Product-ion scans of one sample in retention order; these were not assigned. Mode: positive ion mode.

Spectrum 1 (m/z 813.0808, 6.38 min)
175.129 ... 32
186.123 ... 62
235.161 ... 33
273.188 ... 35
302.203 ... 36
331.225 ... 60
389.260 ... 38
438.297 ... 41
447.288 ... 61
505.333 ... 66
561.357 ... 31
563.376 ... 63
621.416 ... 100
652.583 ... 73
653.590 ... 43
809.595 ... 54
811.531 ... 63
813.070 ... 93

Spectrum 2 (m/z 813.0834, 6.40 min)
117.088 ... 30
157.103 ... 33
186.123 ... 20
215.149 ... 17
302.712 ... 20
389.250 ... 18
447.301 ... 24
505.331 ... 17
563.377 ... 21
634.576 ... 29
652.587 ... 66
653.602 ... 18
679.460 ... 27
737.493 ... 25
809.599 ... 18
810.682 ... 17
811.531 ... 33
813.081 ... 100

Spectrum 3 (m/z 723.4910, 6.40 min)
108.085 ... 3
327.079 ... 5
383.139 ... 6
384.147 ... 3
439.202 ... 15
495.269 ... 29
496.270 ... 8
551.329 ... 40
552.334 ... 12
607.390 ... 55
608.395 ... 26
609.405 ... 3
663.453 ... 100
664.455 ... 50
665.462 ... 15
685.436 ... 22
686.440 ... 5
721.538 ... 2

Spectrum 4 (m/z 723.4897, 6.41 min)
117.088 ... 2
307.110 ... 2
383.141 ... 7
439.204 ... 8
440.205 ... 2
495.267 ... 22
496.273 ... 7
497.268 ... 2
551.328 ... 29
552.333 ... 12
607.391 ... 38
608.390 ... 17
609.397 ... 3
663.454 ... 100
664.459 ... 41
665.461 ... 9
685.436 ... 24
686.435 ... 6

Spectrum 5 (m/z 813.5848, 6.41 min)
101.092 ... 16
186.123 ... 25
233.170 ... 33
244.167 ... 29
302.215 ... 22
322.724 ... 17
389.258 ... 23
447.298 ... 25
621.418 ... 23
652.584 ... 64
653.590 ... 40
679.464 ... 29
737.495 ... 27
770.675 ... 21
809.612 ... 20
811.540 ... 34
811.621 ... 25
813.583 ... 100

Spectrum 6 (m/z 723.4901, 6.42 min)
327.077 ... 2
383.140 ... 3
439.205 ... 8
440.207 ... 2
495.268 ... 17
496.268 ... 5
551.330 ... 21
552.332 ... 8
607.391 ... 31
608.396 ... 12
609.396 ... 2
663.455 ... 100
664.458 ... 44
665.461 ... 11
666.467 ... 2
685.438 ... 18
686.441 ... 5
723.480 ... 2

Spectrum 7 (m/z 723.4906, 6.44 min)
327.079 ... 2
383.140 ... 2
439.207 ... 6
440.205 ... 2
495.266 ... 15
496.274 ... 5
551.328 ... 22
552.332 ... 8
553.332 ... 2
607.394 ... 30
608.396 ... 10
609.393 ... 3
663.454 ... 100
664.458 ... 46
665.459 ... 11
666.464 ... 2
685.435 ... 16
686.441 ... 5

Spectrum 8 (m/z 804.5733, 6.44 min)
117.089 ... 59
157.101 ... 50
175.132 ... 66
186.122 ... 98
215.145 ... 84
233.174 ... 45
244.167 ... 100
273.188 ... 83
302.209 ... 72
331.232 ... 36
389.260 ... 39
447.295 ... 60
505.335 ... 52
621.416 ... 61
679.463 ... 48
800.533 ... 69
801.035 ... 88
801.540 ... 38

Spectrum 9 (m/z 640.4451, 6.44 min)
161.131 ... 3
177.108 ... 3
185.134 ... 5
185.194 ... 3
214.157 ... 4
311.295 ... 6
325.205 ... 3
355.296 ... 3
357.283 ... 3
556.627 ... 3
560.426 ... 3
602.678 ... 3
637.432 ... 4
637.555 ... 4
638.475 ... 3
638.524 ... 5
638.616 ... 6
640.444 ... 100

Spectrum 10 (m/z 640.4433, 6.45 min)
173.152 ... 4
177.043 ... 2
185.132 ... 4
231.206 ... 2
245.139 ... 2
272.204 ... 2
283.265 ... 2
297.126 ... 2
317.285 ... 2
337.099 ... 3
399.276 ... 2
559.624 ... 2
622.922 ... 2
637.521 ... 2
637.975 ... 2
638.223 ... 4
638.613 ... 6
640.445 ... 100

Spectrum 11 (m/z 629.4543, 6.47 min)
81.028 ... 30
101.092 ... 29
115.109 ... 41
117.088 ... 29
173.119 ... 14
173.152 ... 100
174.151 ... 16
175.127 ... 17
185.132 ... 73
214.154 ... 93
215.150 ... 15
231.192 ... 35
233.179 ... 27
243.175 ... 91
429.275 ... 19
485.335 ... 17
627.409 ... 14
627.480 ... 74

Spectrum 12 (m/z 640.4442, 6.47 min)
102.059 ... 3
167.060 ... 3
185.134 ... 5
189.097 ... 4
196.100 ... 5
215.163 ... 3
231.196 ... 3
243.174 ... 3
283.265 ... 8
291.209 ... 4
326.203 ... 4
337.105 ... 7
504.861 ... 3
637.433 ... 3
637.511 ... 5
638.463 ... 4
638.618 ... 6
640.445 ... 100

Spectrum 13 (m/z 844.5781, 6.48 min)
254.188 ... 5
291.211 ... 7
401.286 ... 6
427.295 ... 6
489.340 ... 6
564.381 ... 5
573.408 ... 5
621.431 ... 7
737.490 ... 6
803.868 ... 5
841.541 ... 66
841.717 ... 5
841.911 ... 16
842.230 ... 15
842.486 ... 9
842.549 ... 28
843.075 ... 7
844.581 ... 100

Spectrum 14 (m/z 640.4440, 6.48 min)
141.161 ... 4
151.109 ... 5
173.154 ... 6
175.104 ... 7
251.184 ... 6
272.195 ... 9
283.261 ... 12
311.297 ... 7
325.197 ... 10
339.105 ... 4
403.331 ... 5
503.297 ... 5
623.506 ... 5
624.567 ... 6
637.493 ... 8
638.583 ... 8
638.613 ... 7
640.443 ... 100

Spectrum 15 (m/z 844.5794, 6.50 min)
115.067 ... 3
157.121 ... 3
233.176 ... 6
289.212 ... 3
291.208 ... 5
383.237 ... 3
505.348 ... 4
563.389 ... 3
682.646 ... 4
683.633 ... 3
841.101 ... 4
841.534 ... 51
841.899 ... 7
842.466 ... 3
842.544 ... 31
842.609 ... 20
842.898 ... 3
844.579 ... 100

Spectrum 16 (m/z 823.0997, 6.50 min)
87.039 ... 14
99.077 ... 22
108.082 ... 47
115.071 ... 28
117.089 ... 67
166.128 ... 16
175.130 ... 63
176.133 ... 17
195.148 ... 18
233.174 ... 100
234.178 ... 16
262.196 ... 27
291.214 ... 31
320.232 ... 18
349.260 ... 22
367.267 ... 20
407.306 ... 18
819.514 ... 14

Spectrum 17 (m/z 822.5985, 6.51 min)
99.074 ... 16
101.092 ... 22
108.082 ... 17
115.071 ... 32
117.089 ... 84
137.104 ... 41
157.121 ... 25
159.134 ... 15
166.126 ... 28
175.131 ... 100
195.149 ... 19
204.153 ... 36
224.169 ... 23
233.176 ... 87
262.197 ... 34
291.216 ... 52
349.264 ... 22
541.396 ... 14

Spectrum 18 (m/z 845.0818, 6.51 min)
99.077 ... 2
215.143 ... 2
233.171 ... 3
331.227 ... 2
447.294 ... 2
505.316 ... 3
505.358 ... 2
622.419 ... 2
679.467 ... 3
737.493 ... 3
828.123 ... 2
841.540 ... 16
842.096 ... 8
842.480 ... 3
842.557 ... 11
843.121 ... 4
843.564 ... 39
845.082 ... 100

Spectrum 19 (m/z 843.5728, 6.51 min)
117.089 ... 5
133.083 ... 3
175.128 ... 5
214.138 ... 6
215.153 ... 5
302.711 ... 4
314.208 ... 4
401.280 ... 5
447.292 ... 5
499.334 ... 5
505.335 ... 4
525.372 ... 4
621.417 ... 6
650.481 ... 4
840.921 ... 5
841.086 ... 4
841.553 ... 35
843.571 ... 100

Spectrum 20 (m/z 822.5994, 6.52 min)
99.076 ... 20
101.092 ... 25
108.083 ... 42
115.072 ... 26
117.087 ... 74
137.105 ... 59
157.121 ... 32
166.125 ... 38
175.131 ... 100
204.153 ... 73
215.164 ... 16
233.174 ... 97
262.193 ... 26
291.216 ... 32
320.240 ... 23
349.256 ... 16
465.350 ... 16
541.388 ... 16

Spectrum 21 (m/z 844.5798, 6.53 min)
117.088 ... 4
215.149 ... 1
233.171 ... 2
273.186 ... 1
331.220 ... 2
360.251 ... 2
389.254 ... 1
476.331 ... 1
505.332 ... 1
563.390 ... 3
564.386 ... 1
737.504 ... 1
841.099 ... 1
841.544 ... 13
842.113 ... 4
842.245 ... 1
842.550 ... 10
844.577 ... 100

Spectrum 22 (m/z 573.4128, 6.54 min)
117.081 ... 2
137.102 ... 2
161.128 ... 2
173.078 ... 2
241.004 ... 2
291.230 ... 2
302.135 ... 2
365.163 ... 2
388.233 ... 2
499.805 ... 2
570.050 ... 4
570.404 ... 4
570.715 ... 18
571.051 ... 18
571.391 ... 11
571.486 ... 2
571.593 ... 2
573.412 ... 100

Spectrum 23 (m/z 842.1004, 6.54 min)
117.085 ... 57
157.100 ... 38
175.130 ... 54
186.121 ... 100
215.142 ... 54
233.173 ... 43
235.160 ... 44
291.214 ... 41
360.259 ... 45
447.292 ... 45
525.349 ... 39
563.368 ... 57
564.382 ... 47
621.415 ... 97
679.463 ... 46
680.463 ... 44
839.629 ... 39
842.096 ... 74

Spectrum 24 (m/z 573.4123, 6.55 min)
99.077 ... 1
117.091 ... 3
173.073 ... 1
174.066 ... 1
203.094 ... 1
213.116 ... 1
233.172 ... 1
287.162 ... 1
345.206 ... 2
437.226 ... 1
570.048 ... 1
570.560 ... 1
570.717 ... 8
571.055 ... 13
571.383 ... 6
571.633 ... 1
571.723 ... 1
573.413 ... 100

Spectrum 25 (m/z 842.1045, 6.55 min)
115.076 ... 20
117.086 ... 51
186.124 ... 21
215.143 ... 22
233.179 ... 20
302.204 ... 21
445.282 ... 20
505.335 ... 30
525.354 ... 21
526.374 ... 25
563.366 ... 45
564.381 ... 26
621.423 ... 35
679.457 ... 24
680.462 ... 27
795.534 ... 27
839.636 ... 28
842.106 ... 100

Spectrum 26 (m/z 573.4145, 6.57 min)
81.023 ... 2
99.078 ... 1
103.075 ... 1
108.086 ... 2
157.122 ... 2
173.077 ... 2
183.059 ... 2
227.130 ... 2
337.115 ... 2
345.208 ... 3
570.041 ... 4
570.367 ... 2
570.428 ... 3
570.719 ... 22
571.051 ... 18
571.388 ... 15
571.719 ... 3
573.411 ... 100

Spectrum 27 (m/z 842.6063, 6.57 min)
101.092 ... 36
115.073 ... 31
117.088 ... 38
157.100 ... 36
157.118 ... 27
215.147 ... 33
244.165 ... 26
273.185 ... 47
331.229 ... 25
389.258 ... 40
447.297 ... 40
563.382 ... 39
621.413 ... 60
679.469 ... 75
795.539 ... 26
839.656 ... 43
841.100 ... 29
842.601 ... 100

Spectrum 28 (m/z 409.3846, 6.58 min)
95.077 ... 10
107.089 ... 6
119.079 ... 6
139.149 ... 7
149.137 ... 7
161.128 ... 8
173.133 ... 8
177.162 ... 13
187.147 ... 9
203.175 ... 12
217.195 ... 13
272.247 ... 7
301.295 ... 6
325.284 ... 10
327.301 ... 9
339.298 ... 7
407.364 ... 7
409.386 ... 100

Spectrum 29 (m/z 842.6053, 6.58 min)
117.088 ... 57
157.122 ... 26
175.130 ... 32
186.125 ... 35
215.147 ... 19
233.170 ... 48
244.168 ... 24
273.189 ... 32
302.210 ... 26
331.220 ... 21
389.256 ... 20
447.292 ... 22
505.340 ... 23
621.428 ... 26
795.565 ... 20
839.641 ... 26
840.677 ... 18
842.606 ... 100

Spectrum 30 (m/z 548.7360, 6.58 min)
87.040 ... 36
99.080 ... 12
101.092 ... 25
108.082 ... 100
115.071 ... 13
117.087 ... 83
137.104 ... 78
158.126 ... 11
166.127 ... 55
175.132 ... 23
193.028 ... 11
195.150 ... 16
204.146 ... 15
233.171 ... 56
239.136 ... 11
262.253 ... 15
267.151 ... 13
291.300 ... 11

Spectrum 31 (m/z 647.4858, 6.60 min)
115.108 ... 15
117.088 ... 29
166.126 ... 7
173.152 ... 16
174.156 ... 10
175.129 ... 30
231.213 ... 7
233.176 ... 28
291.225 ... 8
311.187 ... 9
337.105 ... 100
338.109 ... 8
381.249 ... 10
626.606 ... 8
633.039 ... 9
644.462 ... 13
645.441 ... 8
645.485 ... 12

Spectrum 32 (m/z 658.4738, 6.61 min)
81.026 ... 26
99.075 ... 19
101.093 ... 28
115.109 ... 69
117.086 ... 28
173.152 ... 100
175.133 ... 25
185.138 ... 37
214.156 ... 73
231.199 ... 25
233.175 ... 36
243.176 ... 50
272.194 ... 33
272.699 ... 18
289.243 ... 20
357.297 ... 23
371.241 ... 25
607.392 ... 26

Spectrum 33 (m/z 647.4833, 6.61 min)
115.109 ... 40
117.088 ... 59
173.153 ... 36
175.135 ... 27
203.162 ... 9
204.167 ... 17
213.152 ... 14
233.173 ... 18
291.213 ... 12
335.190 ... 15
337.105 ... 100
338.104 ... 19
349.266 ... 14
375.935 ... 11
407.275 ... 12
644.459 ... 16
645.460 ... 15
645.488 ... 21

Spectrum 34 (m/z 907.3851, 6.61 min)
99.074 ... 5
186.128 ... 7
204.150 ... 5
215.138 ... 6
244.076 ... 5
251.152 ... 7
350.712 ... 6
377.281 ... 5
382.670 ... 7
398.339 ... 5
581.808 ... 5
803.233 ... 5
903.363 ... 5
904.421 ... 7
905.125 ... 8
905.480 ... 6
905.602 ... 9
907.379 ... 100

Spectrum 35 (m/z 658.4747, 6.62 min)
81.026 ... 100
111.080 ... 21
115.107 ... 42
117.088 ... 48
173.153 ... 46
175.130 ... 27
176.143 ... 12
185.133 ... 23
214.155 ... 60
231.194 ... 28
233.172 ... 14
243.178 ... 31
272.194 ... 19
311.215 ... 15
337.103 ... 13
551.338 ... 14
643.460 ... 15
655.514 ... 23

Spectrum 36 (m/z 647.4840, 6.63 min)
99.076 ... 13
115.114 ... 12
117.088 ... 79
145.121 ... 16
146.104 ... 9
175.131 ... 28
233.151 ... 10
233.175 ... 16
291.216 ... 10
337.104 ... 100
338.109 ... 18
365.132 ... 11
605.492 ... 9
644.457 ... 9
644.564 ... 14
644.919 ... 8
645.467 ... 17
647.481 ... 13

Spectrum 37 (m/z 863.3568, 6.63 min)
117.087 ... 42
157.102 ... 24
157.121 ... 17
173.123 ... 16
186.120 ... 32
215.148 ... 23
273.189 ... 23
291.217 ... 23
302.204 ... 25
331.226 ... 19
360.247 ... 18
447.297 ... 19
563.378 ... 21
621.418 ... 17
677.439 ... 17
679.461 ... 33
861.270 ... 19
863.357 ... 100

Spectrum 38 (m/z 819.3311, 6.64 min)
87.038 ... 14
99.075 ... 14
101.092 ... 18
108.084 ... 21
115.073 ... 37
117.088 ... 72
137.104 ... 31
157.121 ... 22
175.132 ... 81
195.150 ... 25
204.153 ... 24
224.169 ... 19
233.177 ... 42
271.157 ... 15
291.219 ... 36
349.258 ... 21
415.244 ... 12
819.325 ... 100

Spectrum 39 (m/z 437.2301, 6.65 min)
95.082 ... 5
98.979 ... 6
123.074 ... 6
127.143 ... 5
149.945 ... 5
175.100 ... 6
184.054 ... 7
213.123 ... 6
241.062 ... 7
245.058 ... 6
324.880 ... 6
377.319 ... 9
400.210 ... 6
417.085 ... 6
435.209 ... 9
435.322 ... 9
435.377 ... 6
437.236 ... 100

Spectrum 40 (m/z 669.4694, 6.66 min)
113.060 ... 6
117.085 ... 5
143.106 ... 7
155.106 ... 6
180.996 ... 7
339.227 ... 13
415.258 ... 6
423.379 ... 10
445.331 ... 7
508.437 ... 10
608.093 ... 6
653.495 ... 5
659.468 ... 6
666.442 ... 50
667.453 ... 11
667.497 ... 18
667.547 ... 16
669.464 ... 100

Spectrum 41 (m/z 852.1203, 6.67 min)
99.076 ... 23
101.093 ... 14
108.083 ... 19
117.087 ... 33
137.106 ... 22
157.120 ... 20
166.126 ... 25
175.131 ... 100
195.145 ... 20
227.198 ... 13
231.158 ... 18
233.176 ... 64
234.177 ... 16
262.201 ... 22
291.215 ... 31
291.723 ... 15
320.240 ... 20
407.299 ... 16

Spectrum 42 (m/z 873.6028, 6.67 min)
214.189 ... 3
215.139 ... 4
217.104 ... 4
243.154 ... 3
244.158 ... 3
273.181 ... 3
508.965 ... 3
563.376 ... 5
679.445 ... 4
735.499 ... 3
795.528 ... 4
854.592 ... 4
869.601 ... 3
871.123 ... 5
871.576 ... 7
871.632 ... 12
872.034 ... 3
873.599 ... 100

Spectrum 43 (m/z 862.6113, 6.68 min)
101.093 ... 48
117.088 ... 100
175.131 ... 80
186.124 ... 90
215.144 ... 81
244.164 ... 58
273.187 ... 98
302.210 ... 42
302.713 ... 66
331.231 ... 40
387.236 ... 49
505.347 ... 34
563.386 ... 40
737.488 ... 36
795.539 ... 53
858.572 ... 48
859.077 ... 96
859.580 ... 35

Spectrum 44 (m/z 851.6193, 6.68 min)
99.078 ... 31
101.093 ... 23
108.083 ... 53
115.073 ... 60
117.087 ... 59
137.105 ... 53
166.125 ... 69
175.131 ... 95
195.149 ... 20
224.169 ... 19
233.175 ... 100
262.198 ... 73
291.218 ... 70
320.237 ... 19
320.745 ... 21
437.236 ... 23
475.285 ... 23
483.353 ... 30

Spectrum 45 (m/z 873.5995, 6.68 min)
81.026 ... 3
115.071 ... 5
159.139 ... 3
175.126 ... 4
185.116 ... 4
215.140 ... 4
233.173 ... 3
264.179 ... 4
272.173 ... 4
309.276 ... 3
447.283 ... 5
620.387 ... 3
795.539 ... 4
869.668 ... 3
871.089 ... 4
871.121 ... 6
871.626 ... 11
873.597 ... 100

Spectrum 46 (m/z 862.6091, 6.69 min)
101.093 ... 35
115.072 ... 31
117.088 ... 58
175.132 ... 71
186.121 ... 61
215.145 ... 65
244.165 ... 100
273.188 ... 60
302.208 ... 78
389.266 ... 48
505.334 ... 43
563.376 ... 36
677.441 ... 37
679.463 ... 31
737.498 ... 44
795.548 ... 36
858.581 ... 41
859.086 ... 69

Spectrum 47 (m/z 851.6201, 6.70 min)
87.040 ... 29
99.077 ... 20
101.092 ... 40
108.083 ... 34
115.071 ... 35
117.088 ... 100
137.106 ... 46
157.120 ... 20
166.125 ... 21
175.131 ... 83
195.145 ... 17
204.153 ... 36
215.164 ... 26
233.176 ... 79
262.198 ... 34
291.217 ... 52
320.236 ... 41
425.305 ... 15

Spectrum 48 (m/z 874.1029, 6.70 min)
117.087 ... 3
186.125 ... 3
233.174 ... 4
251.184 ... 2
447.302 ... 2
525.343 ... 2
622.413 ... 2
679.452 ... 3
737.492 ... 4
796.585 ... 2
870.600 ... 5
870.652 ... 4
871.125 ... 8
871.624 ... 6
872.120 ... 2
872.491 ... 2
872.594 ... 39
874.103 ... 100

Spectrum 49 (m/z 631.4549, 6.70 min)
99.074 ... 2
117.088 ... 4
137.105 ... 2
170.118 ... 2
287.157 ... 2
293.179 ... 2
337.110 ... 2
345.201 ... 2
399.090 ... 2
403.246 ... 5
536.979 ... 2
595.351 ... 2
601.626 ... 2
602.292 ... 2
615.285 ... 2
628.259 ... 2
629.464 ... 2
631.455 ... 100

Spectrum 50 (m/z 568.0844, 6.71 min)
87.033 ... 17
99.077 ... 32
101.095 ... 13
108.084 ... 73
115.074 ... 28
117.087 ... 100
118.091 ... 12
137.106 ... 36
175.132 ... 64
204.151 ... 13
233.171 ... 18
291.217 ... 21
299.306 ... 28
309.235 ... 16
310.305 ... 11
425.314 ... 14
565.488 ... 18
565.563 ... 29

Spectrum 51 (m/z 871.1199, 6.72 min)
117.087 ... 32
173.118 ... 13
175.134 ... 17
186.127 ... 19
227.203 ... 23
233.176 ... 17
331.225 ... 18
363.909 ... 12
389.250 ... 26
447.315 ... 12
505.324 ... 26
563.375 ... 19
621.425 ... 41
674.501 ... 14
679.451 ... 22
795.543 ... 13
853.579 ... 13
871.126 ... 100

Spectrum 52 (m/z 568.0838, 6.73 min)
87.040 ... 12
108.085 ... 58
115.071 ... 18
117.088 ... 100
137.105 ... 21
157.120 ... 33
166.126 ... 44
175.131 ... 72
195.147 ... 12
204.152 ... 14
233.173 ... 57
251.191 ... 17
300.305 ... 12
309.231 ... 14
310.291 ... 16
328.342 ... 13
411.362 ... 18
565.566 ... 26

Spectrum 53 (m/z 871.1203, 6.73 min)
115.074 ... 16
175.125 ... 21
186.121 ... 25
206.140 ... 19
215.147 ... 21
228.204 ... 16
273.189 ... 18
445.272 ... 20
447.299 ... 25
505.320 ... 22
506.345 ... 18
563.376 ... 24
621.414 ... 34
737.493 ... 20
795.552 ... 19
863.119 ... 21
867.580 ... 22
871.125 ... 100

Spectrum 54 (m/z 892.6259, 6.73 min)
99.076 ... 25
101.091 ... 47
117.087 ... 18
215.147 ... 21
233.175 ... 39
244.165 ... 60
273.188 ... 30
302.717 ... 16
331.223 ... 18
447.293 ... 35
447.820 ... 17
564.381 ... 25
570.888 ... 17
621.416 ... 42
737.492 ... 18
863.118 ... 18
889.662 ... 100
890.662 ... 44

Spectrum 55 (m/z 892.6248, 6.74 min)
101.093 ... 41
117.086 ... 26
186.119 ... 43
215.146 ... 55
233.173 ... 27
273.189 ... 47
291.214 ... 30
331.232 ... 29
389.271 ... 41
390.243 ... 24
447.298 ... 33
505.334 ... 27
563.382 ... 25
621.421 ... 31
679.463 ... 25
737.504 ... 29
889.652 ... 100
890.663 ... 62

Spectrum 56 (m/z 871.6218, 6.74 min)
175.134 ... 27
186.123 ... 16
206.140 ... 15
244.164 ... 21
371.247 ... 20
447.295 ... 20
477.336 ... 19
505.331 ... 39
563.375 ... 38
621.416 ... 33
679.458 ... 20
737.503 ... 33
738.507 ... 18
795.551 ... 25
796.546 ... 18
853.589 ... 16
862.609 ... 15
871.623 ... 100

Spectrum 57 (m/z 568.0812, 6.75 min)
87.040 ... 20
99.076 ... 22
101.093 ... 12
108.082 ... 72
115.071 ... 27
117.087 ... 100
118.094 ... 15
137.105 ... 29
146.113 ... 16
157.121 ... 14
175.132 ... 75
204.156 ... 22
233.175 ... 54
234.174 ... 11
291.213 ... 19
367.272 ... 17
411.370 ... 24
425.318 ... 12

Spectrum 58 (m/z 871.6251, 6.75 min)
87.041 ... 20
115.071 ... 32
117.089 ... 19
157.119 ... 20
175.132 ... 30
186.124 ... 23
227.204 ... 20
447.302 ... 21
505.339 ... 24
563.381 ... 25
621.415 ... 45
679.452 ... 35
737.497 ... 45
738.518 ... 19
795.539 ... 28
868.689 ... 17
869.671 ... 16
871.625 ... 100

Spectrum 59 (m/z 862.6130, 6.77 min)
101.092 ... 50
117.088 ... 65
157.118 ... 57
175.132 ... 71
186.122 ... 99
215.143 ... 100
233.173 ... 50
244.166 ... 85
273.189 ... 100
302.206 ... 68
389.252 ... 42
447.291 ... 44
505.337 ... 54
563.380 ... 44
621.418 ... 42
737.505 ... 47
795.548 ... 45
859.077 ... 45

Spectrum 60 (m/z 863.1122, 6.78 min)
99.076 ... 42
117.088 ... 62
157.120 ... 35
175.133 ... 60
186.123 ... 75
215.144 ... 84
233.175 ... 38
244.166 ... 100
273.186 ... 84
302.207 ... 73
331.229 ... 55
389.256 ... 41
447.295 ... 45
505.338 ... 34
563.377 ... 38
621.417 ... 34
679.461 ... 34
737.503 ... 48

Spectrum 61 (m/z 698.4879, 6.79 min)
87.039 ... 12
173.153 ... 10
175.130 ... 11
177.116 ... 8
186.118 ... 13
247.835 ... 10
272.196 ... 18
409.268 ... 8
438.289 ... 16
447.300 ... 9
456.328 ... 9
496.336 ... 15
563.376 ... 9
574.342 ... 8
574.885 ... 9
695.543 ... 10
696.499 ... 9
698.483 ... 100

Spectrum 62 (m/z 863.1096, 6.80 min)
99.077 ... 32
117.088 ... 62
157.121 ... 36
175.132 ... 59
186.123 ... 63
215.145 ... 94
233.176 ... 51
244.166 ... 100
273.189 ... 88
302.209 ... 52
331.228 ... 45
389.256 ... 49
447.299 ... 50
505.332 ... 45
563.380 ... 51
621.425 ... 45
679.461 ... 41
737.500 ... 48

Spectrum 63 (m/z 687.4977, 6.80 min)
81.026 ... 29
87.040 ... 19
108.084 ... 66
115.073 ... 13
115.108 ... 17
117.087 ... 100
137.106 ... 34
157.123 ... 18
173.153 ... 24
175.134 ... 77
185.133 ... 23
204.156 ... 19
214.155 ... 15
233.175 ... 30
243.172 ... 22
291.216 ... 14
407.302 ... 19
685.438 ... 26

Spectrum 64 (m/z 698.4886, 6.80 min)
115.074 ... 6
177.082 ... 4
190.999 ... 5
206.138 ... 4
244.162 ... 7
247.832 ... 4
301.726 ... 5
351.225 ... 4
380.254 ... 4
409.763 ... 7
467.310 ... 6
467.814 ... 6
554.376 ... 7
591.347 ... 4
695.535 ... 5
695.580 ... 12
696.535 ... 6
698.488 ... 100

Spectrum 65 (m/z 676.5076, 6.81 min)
87.045 ... 8
101.095 ... 13
115.074 ... 23
115.108 ... 37
117.087 ... 53
145.097 ... 6
173.156 ... 39
175.134 ... 28
176.130 ... 13
227.199 ... 9
231.198 ... 30
233.177 ... 21
269.182 ... 6
337.105 ... 54
365.135 ... 100
366.145 ... 11
616.543 ... 8
674.109 ... 7

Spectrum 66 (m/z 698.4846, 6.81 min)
99.076 ... 5
139.072 ... 5
244.168 ... 6
267.175 ... 4
286.857 ... 5
302.207 ... 6
323.258 ... 5
337.107 ... 5
409.296 ... 5
466.802 ... 4
496.341 ... 4
496.848 ... 4
505.352 ... 5
695.435 ... 4
695.546 ... 6
696.017 ... 5
696.507 ... 5
698.487 ... 100

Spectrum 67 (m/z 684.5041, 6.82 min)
81.027 ... 18
108.079 ... 33
115.072 ... 33
115.107 ... 17
117.087 ... 100
166.126 ... 26
173.152 ... 23
175.131 ... 54
185.133 ... 18
214.152 ... 27
215.162 ... 13
231.197 ... 16
233.176 ... 55
307.262 ... 23
367.144 ... 15
483.355 ... 16
681.570 ... 34
682.568 ... 22

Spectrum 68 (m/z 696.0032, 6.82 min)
137.105 ... 37
175.127 ... 35
186.108 ... 34
282.194 ... 42
351.223 ... 72
371.233 ... 56
380.232 ... 31
438.286 ... 92
448.322 ... 30
506.382 ... 31
525.345 ... 30
583.925 ... 39
692.573 ... 54
693.438 ... 31
693.463 ... 45
693.530 ... 64
693.580 ... 100
695.996 ... 46

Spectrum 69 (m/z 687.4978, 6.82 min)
99.077 ... 33
108.083 ... 34
115.071 ... 29
115.110 ... 21
117.088 ... 100
137.103 ... 33
173.154 ... 49
175.131 ... 62
185.132 ... 47
204.151 ... 20
214.156 ... 46
227.196 ... 19
231.194 ... 20
233.175 ... 40
243.183 ... 28
291.214 ... 30
347.277 ... 19
685.437 ... 39

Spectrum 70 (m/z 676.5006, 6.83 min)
115.111 ... 13
117.088 ... 44
156.987 ... 7
173.152 ... 20
175.131 ... 34
175.157 ... 8
217.108 ... 7
228.204 ... 8
231.194 ... 7
233.172 ... 19
307.260 ... 14
309.290 ... 8
312.283 ... 8
337.107 ... 65
349.263 ... 7
364.090 ... 8
365.138 ... 100
366.139 ... 19

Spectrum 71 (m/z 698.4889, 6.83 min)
117.087 ... 11
175.133 ... 6
227.202 ... 7
243.175 ... 9
247.840 ... 6
248.172 ... 10
267.177 ... 8
306.200 ... 13
337.092 ... 7
389.239 ... 7
409.272 ... 9
447.300 ... 10
448.309 ... 7
496.325 ... 6
569.205 ... 9
696.005 ... 14
696.553 ... 7
698.490 ... 100

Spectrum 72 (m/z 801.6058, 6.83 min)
101.093 ... 6
115.075 ... 9
117.089 ... 19
195.151 ... 17
224.167 ... 6
225.039 ... 6
233.180 ... 8
251.130 ... 8
253.187 ... 6
291.223 ... 8
367.121 ... 12
374.271 ... 6
795.992 ... 7
797.513 ... 52
798.518 ... 42
799.517 ... 7
799.609 ... 7
801.604 ... 100

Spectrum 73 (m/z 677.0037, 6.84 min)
87.039 ... 7
115.106 ... 21
117.088 ... 41
133.084 ... 6
159.138 ... 6
173.154 ... 20
175.129 ... 16
199.169 ... 6
227.201 ... 17
233.175 ... 13
283.266 ... 6
307.258 ... 6
337.105 ... 57
338.113 ... 6
350.260 ... 6
365.139 ... 100
366.142 ... 9
675.344 ... 6

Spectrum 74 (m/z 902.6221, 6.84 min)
137.106 ... 8
165.128 ... 9
239.144 ... 8
253.113 ... 6
273.182 ... 6
273.205 ... 6
307.258 ... 7
336.263 ... 7
460.365 ... 7
510.431 ... 7
564.365 ... 8
732.332 ... 6
891.887 ... 7
898.687 ... 6
899.638 ... 15
900.577 ... 8
900.629 ... 8
902.618 ... 100

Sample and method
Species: Homo sapiens
Acquired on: maXis
Study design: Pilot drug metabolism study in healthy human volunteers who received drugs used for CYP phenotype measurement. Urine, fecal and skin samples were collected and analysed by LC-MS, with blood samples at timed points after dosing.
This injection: clinical group: healthy; material: skin
Data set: DrugMetabolism
